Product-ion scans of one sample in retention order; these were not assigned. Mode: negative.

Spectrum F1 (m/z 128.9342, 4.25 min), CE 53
[85.0300,100]
[86.6165,93]
[106.2051,88]
[79.4661,73]
[53.4295,71]
[59.6456,70]
[53.5132,64]

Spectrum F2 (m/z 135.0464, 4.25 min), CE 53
[135.0470,100]
[115.0221,76]
[99.9264,69]
[52.9835,28]

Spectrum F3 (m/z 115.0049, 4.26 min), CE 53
[69.2231,100]
[60.2174,98]
[79.7432,95]
[51.2321,86]

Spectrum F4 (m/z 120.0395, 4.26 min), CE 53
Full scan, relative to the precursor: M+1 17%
[120.0394,100]
[82.7177,36]
[110.9786,35]
[115.5061,30]
[109.4438,29]
[55.3818,27]
[58.4761,26]

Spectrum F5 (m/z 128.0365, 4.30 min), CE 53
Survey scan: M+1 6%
[128.0367,100]
[123.4733,25]
[61.6189,21]
[121.3859,21]
[68.1695,19]

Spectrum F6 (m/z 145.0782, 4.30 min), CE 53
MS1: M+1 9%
[145.0777,100]
[91.9764,31]
[91.9717,17]
[81.9896,17]
[111.8512,17]
[90.0129,16]

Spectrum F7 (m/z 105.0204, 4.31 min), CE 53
[105.0207,100]
[70.1541,24]
[82.8444,23]
[85.5748,20]
[76.6663,20]
[56.4539,20]
[52.7018,17]

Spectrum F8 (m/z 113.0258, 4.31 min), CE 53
[68.9959,100]
[84.4298,25]
[68.0108,23]
[94.3977,22]
[60.7949,21]

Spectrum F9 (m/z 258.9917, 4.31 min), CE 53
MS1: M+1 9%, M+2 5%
[135.0469,100]
[134.0393,34]
[246.0042,22]
[179.0359,18]
[117.0353,18]
[131.9644,16]
[56.9836,15]
[53.9509,14]

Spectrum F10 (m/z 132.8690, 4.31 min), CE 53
[91.9738,100]
[132.8685,89]
[79.0387,48]
[125.0843,46]

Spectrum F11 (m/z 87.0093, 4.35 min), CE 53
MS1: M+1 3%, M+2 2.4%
[87.0092,100]
[59.0137,17]
[56.5690,14]
[77.4365,13]
[54.5932,13]
[82.3442,12]
[73.2803,12]

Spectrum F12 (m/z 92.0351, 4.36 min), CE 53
[92.0350,100]
[78.7668,37]
[55.6049,34]
[90.4070,34]
[65.2916,30]

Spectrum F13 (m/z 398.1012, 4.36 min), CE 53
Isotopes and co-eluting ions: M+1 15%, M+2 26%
[398.0997,100]
[59.0136,97]
[225.1001,82]
[327.7258,77]
[225.0211,67]
[91.9752,63]

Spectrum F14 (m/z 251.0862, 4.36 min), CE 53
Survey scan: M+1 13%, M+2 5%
[145.0785,100]
[94.9487,86]
[91.4501,84]
[56.2702,72]
[75.8320,67]
[54.5436,60]

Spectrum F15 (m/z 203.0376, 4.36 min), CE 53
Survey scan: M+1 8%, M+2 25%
[115.0221,100]
[203.0377,89]
[163.9417,26]
[199.7681,25]

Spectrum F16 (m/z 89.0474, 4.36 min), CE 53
[71.0140,100]
[87.0093,37]

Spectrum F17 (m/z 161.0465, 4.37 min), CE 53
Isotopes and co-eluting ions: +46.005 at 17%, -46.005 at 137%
[51.6853,100]
[92.9184,97]
[112.3987,96]
[54.3477,88]
[53.0466,86]
[52.7683,86]
[50.8785,69]

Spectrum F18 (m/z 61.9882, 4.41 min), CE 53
[61.9883,100]

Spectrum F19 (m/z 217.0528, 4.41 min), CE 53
[93.0355,100]
[137.0256,48]
[115.0223,28]
[217.0531,15]
[65.0397,10]

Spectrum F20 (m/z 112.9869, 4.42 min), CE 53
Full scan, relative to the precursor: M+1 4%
[68.9957,100]
[91.9740,99]
[69.0345,56]
[81.0974,25]

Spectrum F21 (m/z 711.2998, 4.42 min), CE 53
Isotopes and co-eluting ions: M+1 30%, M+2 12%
[79.9577,100]
[498.2879,43]
[637.0783,14]
[80.9656,12]
[214.2025,11]
[450.5510,11]
[91.9736,10]
[213.7582,9]

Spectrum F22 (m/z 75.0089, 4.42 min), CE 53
[75.0090,100]
[59.4931,29]

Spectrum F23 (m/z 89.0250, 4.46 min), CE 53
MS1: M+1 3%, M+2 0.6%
[89.0251,100]
[71.0139,3]
[87.0097,2]

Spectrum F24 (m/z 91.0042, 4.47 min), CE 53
[69.9888,100]
[53.9014,98]

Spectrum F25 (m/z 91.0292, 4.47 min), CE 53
[91.0293,100]
[69.9083,16]
[55.2006,16]
[76.4516,14]

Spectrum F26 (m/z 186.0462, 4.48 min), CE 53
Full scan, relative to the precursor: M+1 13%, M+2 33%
[186.0468,100]
[114.0259,75]
[91.9770,47]
[91.9719,30]
[57.0638,22]
[143.8694,21]

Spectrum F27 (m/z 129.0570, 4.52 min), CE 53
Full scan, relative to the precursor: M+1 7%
[91.9723,100]
[93.8884,43]
[119.4457,40]
[112.6103,39]
[87.8008,36]

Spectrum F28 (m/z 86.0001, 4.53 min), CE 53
[86.0002,100]
[83.0106,54]
[53.0956,50]

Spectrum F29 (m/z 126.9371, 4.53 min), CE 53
[68.7896,100]
[87.1975,85]
[76.6472,83]
[113.1800,82]
[104.9289,79]
[61.6197,73]

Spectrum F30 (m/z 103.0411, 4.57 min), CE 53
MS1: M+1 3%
[103.0412,100]
[59.0137,93]
[57.0343,67]
[83.9207,31]
[82.0226,29]
[73.0298,27]

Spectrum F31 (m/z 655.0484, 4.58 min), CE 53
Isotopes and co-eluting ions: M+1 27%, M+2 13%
[79.9577,100]
[519.1651,76]
[212.0040,68]
[260.0740,67]
[465.7451,60]
[555.6475,57]
[125.8971,56]
[248.9187,54]
[271.2207,54]
[141.1660,49]

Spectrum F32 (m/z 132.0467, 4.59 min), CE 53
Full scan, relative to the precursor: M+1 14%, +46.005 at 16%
[132.0470,100]
[120.0474,57]
[105.6581,53]
[73.0658,52]
[108.4385,46]
[72.6967,42]
[67.3915,41]

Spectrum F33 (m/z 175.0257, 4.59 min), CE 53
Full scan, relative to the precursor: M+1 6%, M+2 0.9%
[88.0128,100]
[158.4091,87]
[101.6846,72]
[60.4708,62]
[54.9643,61]
[54.1515,58]
[51.3992,58]
[51.3363,53]

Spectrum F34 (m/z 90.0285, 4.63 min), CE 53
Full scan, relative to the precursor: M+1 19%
[90.0285,100]
[55.3954,3]
[64.2076,3]
[51.5192,3]

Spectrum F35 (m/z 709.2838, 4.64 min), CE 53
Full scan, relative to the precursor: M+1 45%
[79.9577,100]
[496.2755,41]
[80.9658,34]
[212.0036,16]
[334.8792,14]
[632.8458,13]
[410.7775,13]
[637.5555,12]
[217.0902,12]
[196.8964,11]
[179.8521,11]
[112.0028,10]

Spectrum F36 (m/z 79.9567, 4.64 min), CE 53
[79.9577,100]
[61.7324,3]
[76.8864,3]

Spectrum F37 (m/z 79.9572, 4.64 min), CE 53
[79.9577,100]
[62.3174,3]
[56.6295,3]

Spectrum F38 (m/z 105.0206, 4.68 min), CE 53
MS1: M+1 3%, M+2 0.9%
[105.0205,100]
[72.9933,44]
[75.0090,29]
[59.0138,16]

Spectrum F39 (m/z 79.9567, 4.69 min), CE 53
[79.9577,100]
[74.1204,4]
[57.9965,3]

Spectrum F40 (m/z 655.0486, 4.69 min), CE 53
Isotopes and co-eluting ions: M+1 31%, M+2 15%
[278.0000,100]
[438.3741,94]
[602.7827,91]
[245.7963,86]
[245.8222,85]
[91.9755,85]
[241.1806,85]
[263.3067,84]
[200.9757,72]
[86.0436,67]
[52.9191,62]

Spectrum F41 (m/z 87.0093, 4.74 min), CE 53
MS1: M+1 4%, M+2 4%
[87.0094,100]
[78.6603,19]
[69.5675,18]
[62.6472,17]
[58.3677,16]

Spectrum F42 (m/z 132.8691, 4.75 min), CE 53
[132.8695,100]
[91.9734,35]
[105.5053,21]
[68.3373,21]
[98.4432,20]
[53.7154,19]
[83.7087,18]
[54.1298,16]

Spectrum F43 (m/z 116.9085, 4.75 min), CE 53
[99.9270,100]
[71.0503,44]
[91.0502,39]

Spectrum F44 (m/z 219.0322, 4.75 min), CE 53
[131.0169,100]
[101.0060,96]
[219.0314,54]
[171.0843,35]
[84.0152,34]
[59.9555,34]
[57.0073,27]

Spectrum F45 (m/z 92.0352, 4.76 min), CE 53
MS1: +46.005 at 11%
[92.0351,100]
[67.5008,48]
[59.7624,48]
[56.0333,41]
[50.5228,36]

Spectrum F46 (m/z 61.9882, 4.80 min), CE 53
[61.9883,100]

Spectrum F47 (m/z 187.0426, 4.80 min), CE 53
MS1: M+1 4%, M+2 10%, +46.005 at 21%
[187.0426,100]
[115.0219,91]
[91.1021,16]
[51.0347,14]

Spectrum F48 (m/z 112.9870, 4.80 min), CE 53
[68.9959,100]
[91.9760,59]
[69.0348,44]
[76.0355,26]

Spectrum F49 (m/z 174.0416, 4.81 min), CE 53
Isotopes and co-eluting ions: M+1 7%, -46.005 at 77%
[58.0297,100]
[88.0410,96]
[174.0415,32]
[69.0945,26]

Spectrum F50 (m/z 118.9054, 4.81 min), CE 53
[75.0091,100]
[72.9932,86]
[55.0187,16]
[73.0298,14]

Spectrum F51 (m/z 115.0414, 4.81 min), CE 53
[78.7926,100]
[69.7256,91]
[57.3587,85]
[63.9463,82]

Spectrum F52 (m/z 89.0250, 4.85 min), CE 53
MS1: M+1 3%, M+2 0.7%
[89.0252,100]
[71.0139,3]
[87.0093,2]
[74.0823,1]

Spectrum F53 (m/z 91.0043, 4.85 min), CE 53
[91.0291,100]
[91.1267,25]

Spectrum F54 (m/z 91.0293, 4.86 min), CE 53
[91.0295,100]
[65.3506,31]
[73.0593,26]
[79.7033,25]
[86.2289,24]
[85.7899,23]
[53.6850,23]
[51.1751,19]

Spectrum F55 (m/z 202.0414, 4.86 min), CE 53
[114.0261,100]
[202.0413,95]
[91.9738,38]
[118.9090,36]

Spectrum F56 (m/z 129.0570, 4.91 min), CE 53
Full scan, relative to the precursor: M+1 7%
[111.7769,100]
[84.7534,98]
[94.1035,92]
[115.4449,83]
[64.6208,82]

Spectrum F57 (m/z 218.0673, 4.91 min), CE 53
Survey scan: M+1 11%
[130.0204,100]
[218.0685,86]
[128.0366,81]
[150.1470,69]
[192.0816,69]
[101.9429,64]

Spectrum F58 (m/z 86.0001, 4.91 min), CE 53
[86.0001,100]
[76.4791,58]
[69.5766,57]
[67.8963,46]
[81.3002,40]

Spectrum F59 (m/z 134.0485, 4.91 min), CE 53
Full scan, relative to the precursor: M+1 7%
[134.0486,100]
[107.0374,35]
[110.1004,14]
[62.1873,12]
[84.7147,12]
[85.8045,12]
[75.8647,12]
[75.1258,12]
[66.3307,10]

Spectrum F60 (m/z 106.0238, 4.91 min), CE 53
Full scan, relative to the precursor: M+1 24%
[106.0241,100]
[73.9967,38]
[71.9038,36]
[101.8883,35]
[100.0249,35]

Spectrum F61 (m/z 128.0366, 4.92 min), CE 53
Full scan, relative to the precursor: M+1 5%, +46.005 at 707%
[128.0369,100]
[77.7671,36]
[110.3400,34]
[56.9666,30]
[82.2659,30]
[67.3799,30]
[55.8016,26]

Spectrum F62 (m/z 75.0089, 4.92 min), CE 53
[75.0090,100]
[71.5992,39]
[60.7357,32]
[55.4662,31]
[52.7226,25]

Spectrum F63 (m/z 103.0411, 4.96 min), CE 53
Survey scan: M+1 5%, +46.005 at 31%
[103.0412,100]
[59.0137,60]
[57.0345,42]
[73.0296,32]

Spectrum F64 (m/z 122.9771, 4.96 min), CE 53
[79.9578,100]
[122.9773,35]
[94.9820,25]
[91.9750,15]
[111.8570,8]
[66.9430,7]

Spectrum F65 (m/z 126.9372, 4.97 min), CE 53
[82.9465,100]
[88.7464,63]
[61.0982,61]
[70.8886,58]

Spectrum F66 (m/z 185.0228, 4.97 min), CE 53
[74.6488,100]
[74.3634,97]
[52.7170,94]
[88.1480,93]
[140.0555,92]
[106.4498,90]
[158.5162,88]
[54.4994,86]
[73.3010,83]
[75.1763,80]

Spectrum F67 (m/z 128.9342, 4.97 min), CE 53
[84.9436,100]
[85.0302,48]
[85.2431,46]
[85.4391,44]
[71.3267,44]
[73.8411,43]
[58.1516,40]
[75.7215,39]
[55.1621,38]
[100.9427,37]

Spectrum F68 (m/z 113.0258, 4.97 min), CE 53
[68.9959,100]
[69.0347,65]
[113.0258,53]
[71.9717,41]

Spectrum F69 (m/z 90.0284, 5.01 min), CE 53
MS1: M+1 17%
[90.0284,100]
[78.3318,5]
[86.2734,4]
[76.2558,4]

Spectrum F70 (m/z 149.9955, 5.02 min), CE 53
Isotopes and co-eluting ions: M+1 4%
[149.9951,100]
[98.1235,54]
[74.9634,51]
[64.9263,51]

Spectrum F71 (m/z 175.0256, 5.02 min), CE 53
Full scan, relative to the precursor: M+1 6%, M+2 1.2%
[87.0092,100]
[88.0127,69]
[148.0847,39]
[77.9517,37]
[55.0347,31]

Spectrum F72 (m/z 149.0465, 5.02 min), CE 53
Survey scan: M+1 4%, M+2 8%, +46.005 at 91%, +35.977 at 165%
[70.8948,100]
[87.1561,82]
[87.1612,79]
[97.0182,78]
[56.1296,66]

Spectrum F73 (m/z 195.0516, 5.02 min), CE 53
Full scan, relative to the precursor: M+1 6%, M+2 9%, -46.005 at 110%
[88.6415,100]
[54.3782,90]
[105.0687,89]
[56.4094,88]
[98.2166,88]
[81.0164,86]
[85.2783,83]

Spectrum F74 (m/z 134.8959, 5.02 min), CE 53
[134.8960,100]
[99.9268,67]
[91.9760,47]
[112.0669,42]
[101.0974,37]
[111.0976,34]
[61.9443,33]

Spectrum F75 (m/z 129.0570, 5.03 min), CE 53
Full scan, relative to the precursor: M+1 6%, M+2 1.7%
[58.0296,100]
[86.9497,76]
[52.8925,68]
[75.9976,64]
[55.9545,61]

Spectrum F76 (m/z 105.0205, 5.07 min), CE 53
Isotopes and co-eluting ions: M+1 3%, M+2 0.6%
[105.0206,100]
[72.9933,41]
[75.0091,34]
[59.0138,15]

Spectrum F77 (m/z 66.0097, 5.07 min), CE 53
[66.0097,100]
[62.4748,5]

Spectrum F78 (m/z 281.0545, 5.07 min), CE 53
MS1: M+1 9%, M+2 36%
[91.9763,100]
[151.5211,58]
[91.0145,57]
[264.6681,55]
[85.4831,55]
[68.0917,50]
[55.2401,48]
[53.1257,44]
[52.7833,41]

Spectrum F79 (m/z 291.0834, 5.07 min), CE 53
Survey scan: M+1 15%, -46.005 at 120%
[245.0767,100]
[231.0630,76]
[215.8002,71]
[72.9920,57]

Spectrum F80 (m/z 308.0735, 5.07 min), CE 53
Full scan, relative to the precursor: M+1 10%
[220.8158,100]
[231.3271,89]
[146.0294,86]
[57.2359,85]
[121.0555,83]
[127.4336,82]
[65.7913,74]
[61.2529,72]
[51.6246,70]

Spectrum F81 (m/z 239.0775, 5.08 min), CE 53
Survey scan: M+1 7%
[85.7658,100]
[99.0897,99]
[117.7803,90]
[90.2736,90]
[107.1817,85]
[181.5867,83]
[175.9630,82]
[95.2684,79]
[57.7872,73]

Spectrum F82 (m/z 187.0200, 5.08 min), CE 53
[58.0297,100]
[115.0223,60]
[125.0736,59]
[127.0525,35]
[145.0635,29]
[169.0630,18]

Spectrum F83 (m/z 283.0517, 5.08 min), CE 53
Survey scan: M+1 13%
[142.0962,100]
[91.9769,99]
[182.9043,92]
[82.5480,86]

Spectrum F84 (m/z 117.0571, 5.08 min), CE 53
[99.9268,100]
[73.0297,61]
[71.0503,37]
[56.0659,30]

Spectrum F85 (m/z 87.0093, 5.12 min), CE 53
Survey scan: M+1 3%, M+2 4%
[87.0096,100]
[81.9032,19]
[75.8121,14]
[54.9714,13]

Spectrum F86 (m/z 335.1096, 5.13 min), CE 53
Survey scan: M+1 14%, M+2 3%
[89.0250,100]
[91.9744,87]
[79.0808,43]
[273.2096,40]

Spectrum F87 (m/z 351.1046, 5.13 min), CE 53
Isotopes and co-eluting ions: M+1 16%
[56.5211,100]
[157.1923,100]
[109.6415,99]
[100.9459,97]
[84.2025,96]
[223.2896,94]
[80.4688,86]
[60.0330,84]
[50.2606,81]

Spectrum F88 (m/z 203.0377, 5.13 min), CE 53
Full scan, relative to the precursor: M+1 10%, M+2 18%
[115.0222,100]
[203.0379,70]
[196.9914,19]
[59.0388,17]

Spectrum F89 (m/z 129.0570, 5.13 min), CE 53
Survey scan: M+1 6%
[122.2440,100]
[50.5376,91]
[64.8548,89]
[112.3626,89]

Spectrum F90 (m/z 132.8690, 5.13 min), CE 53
[132.8689,100]
[95.3884,46]
[101.8015,40]
[84.7097,38]
[54.2952,34]

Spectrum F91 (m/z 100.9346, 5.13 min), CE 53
[57.5769,100]
[66.8010,94]
[79.4656,93]
[75.3242,89]

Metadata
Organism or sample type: Rattus norvegicus
Instrument: Thermo Q Exactive Orbitrap
Preparation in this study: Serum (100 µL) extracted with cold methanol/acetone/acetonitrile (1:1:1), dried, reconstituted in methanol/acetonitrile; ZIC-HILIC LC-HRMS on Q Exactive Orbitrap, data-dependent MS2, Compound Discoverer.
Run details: health: chronic social isolation (depression model); time: 3 weeks treatment; treatment: vehicle (saline); material: serum; chromatography: HILIC; SeQuant ZIC-HILIC (150 x 2.1mm,5um)
Data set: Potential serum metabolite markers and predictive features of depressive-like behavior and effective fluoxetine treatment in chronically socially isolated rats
